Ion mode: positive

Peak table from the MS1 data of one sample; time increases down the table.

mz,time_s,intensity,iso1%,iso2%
117.971,372,4.1e0,-,-
155.005,372,3.9e1,-,-
113.025,372,6.1e0,-,-
149.028,372,5.1e0,-,-
112.522,373,8.7e0,-,-
112.967,373,1.1e1,-,-
149.958,374,1.1e1,-,-
137.978,374,8.1e0,-,-
102.016,374,5.1e0,-,-
158.005,375,9.1e0,-,-
177.061,375,4.1e0,-,-
129.953,375,4.1e0,-,-
100.512,376,1.6e1,-,-
113.017,377,7.2e0,-,-
130.015,377,5.1e0,-,-
430.142,379,3.9e1,-,-
139.993,379,1.3e1,-,-
100.509,379,1.3e1,-,-
482.324,379,7.1e0,-,-
140.963,379,6.1e0,-,-
171.149,379,4.1e0,-,-
155.998,380,6.5e0,-,-
110.524,381,6.1e0,-,-
102.513,381,4.1e0,-,-
201.018,381,3.3e1,-,-
141.002,381,6.1e0,-,-
172.001,382,1.3e1,-,-
113.021,382,6.1e0,-,-
186.963,383,2.9e1,-,-
100.960,383,6.1e0,-,-
149.036,383,6.1e0,-,-
158.009,383,1.1e1,-,-
111.524,383,7.1e0,-,-
547.306,384,2.0e1,-,-
185.988,384,1.8e1,-,-
125.974,384,4.8e0,-,-
110.023,385,2.4e1,-,-
185.994,385,2.2e1,-,-
522.295,385,4.1e0,-,-
110.525,386,4.1e0,-,-
